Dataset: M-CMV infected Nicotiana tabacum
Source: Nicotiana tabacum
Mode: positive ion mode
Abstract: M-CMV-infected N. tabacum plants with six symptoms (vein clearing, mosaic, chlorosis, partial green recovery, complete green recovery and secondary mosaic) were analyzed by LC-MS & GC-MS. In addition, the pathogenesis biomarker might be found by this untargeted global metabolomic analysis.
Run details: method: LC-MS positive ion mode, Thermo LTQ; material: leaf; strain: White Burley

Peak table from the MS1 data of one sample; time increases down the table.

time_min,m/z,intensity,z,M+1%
3.61,593.3,4.2e4,-,-
3.61,314.1,3.5e4,-,-
3.61,381.2,3.4e4,-,-
3.61,332.2,3.3e4,-,-
3.61,358.4,3.3e4,-,-
3.61,412.8,3.2e4,-,-
3.61,414.2,3.1e4,-,-
3.61,239.9,3.1e4,-,-
3.61,450.4,2.6e4,-,-
3.61,451.1,2.2e4,-,-
3.61,341.7,2.2e4,-,-
3.61,254.1,2.2e4,-,-
3.61,457.8,2.0e4,-,-
3.61,293.3,1.8e4,-,-
3.61,452.7,1.7e4,-,-
3.61,354.3,1.7e4,-,-
3.61,637.6,1.6e4,-,-
3.61,478.6,1.6e4,-,-
3.61,333.4,1.6e4,-,-
3.61,549.3,1.6e4,-,-
3.61,337.4,1.6e4,-,-
3.61,319.2,1.5e4,-,-
3.61,643.6,1.4e4,-,-
3.61,553.7,1.4e4,-,-
3.61,415.2,7.1e4,-,-
3.61,376.2,7.1e4,-,-
3.61,195.3,4.7e4,-,-
3.61,450.0,4.0e4,-,-
3.61,286.3,3.6e4,-,-
3.61,362.3,3.6e4,-,-
3.61,417.4,3.3e4,-,-
3.61,256.2,3.3e4,-,-
3.61,220.2,3.1e4,-,-
3.61,449.1,3.0e4,-,-
3.61,226.2,2.8e4,-,-
3.61,318.4,2.5e4,-,-
3.61,240.4,2.4e4,-,-
3.61,426.4,2.3e4,-,-
3.61,340.4,2.3e4,-,-
3.61,435.4,2.3e4,-,-
3.61,409.3,2.3e4,-,-
3.61,337.0,2.2e4,-,-
3.61,296.8,2.1e4,-,-
3.61,420.4,2.1e4,-,-
3.61,427.4,1.9e4,-,-
3.61,456.4,1.9e4,-,-
3.61,348.3,1.9e4,-,-
3.61,471.7,1.8e4,-,-
3.61,458.9,1.6e4,-,-
3.61,436.6,1.6e4,-,-
3.61,616.7,1.6e4,-,-
3.61,434.4,1.5e4,-,-
3.61,265.2,1.4e4,-,-
3.61,503.4,1.4e4,-,-
3.62,292.3,4.8e4,-,-
3.62,405.1,3.7e4,-,-
3.62,448.4,2.8e4,-,-
3.62,578.4,2.6e4,-,-
3.62,597.8,2.3e4,-,-
3.62,342.3,2.2e4,-,-
3.62,329.4,2.0e4,-,-
3.62,759.8,1.8e4,-,-
3.62,308.4,1.8e4,-,-
3.62,422.2,1.4e4,-,-
3.63,134.1,7.4e4,-,-
3.63,357.4,5.2e4,-,-
3.63,295.8,4.8e4,-,-
3.63,137.1,2.8e4,-,-
3.63,251.1,2.0e4,-,-
3.63,140.1,1.9e4,-,-
3.63,563.2,1.7e4,-,-
3.63,466.8,1.6e4,-,-
3.63,298.1,1.6e4,-,-
3.63,252.1,1.3e4,-,-
3.63,841.4,1.8e4,-,-
3.64,130.1,7.6e4,-,-
3.64,700.1,4.2e4,1,35
3.64,722.3,1.6e4,-,-
3.64,131.1,1.5e4,-,-
3.64,702.3,1.4e4,-,-
3.64,714.5,2.6e4,1,62
3.64,241.3,2.4e4,-,-
3.64,247.1,1.5e4,-,-
3.65,260.2,2.3e4,-,-
3.65,365.3,1.8e4,-,-
3.65,257.2,1.7e4,-,-
3.65,261.2,1.7e4,-,-
3.66,174.2,7.2e4,-,-
3.66,299.3,4.6e4,-,-
3.66,343.2,3.1e4,-,-
3.66,354.2,2.0e4,-,-
3.66,160.1,1.8e4,-,-
3.66,327.3,1.8e4,-,-
3.66,291.3,1.8e4,-,-
3.66,175.1,1.7e4,-,-
3.66,410.3,1.4e4,-,-
3.67,750.2,2.2e4,1,42
3.67,117.0,1.6e4,-,-
3.68,350.3,5.8e4,1,24
3.68,186.1,4.7e4,-,-
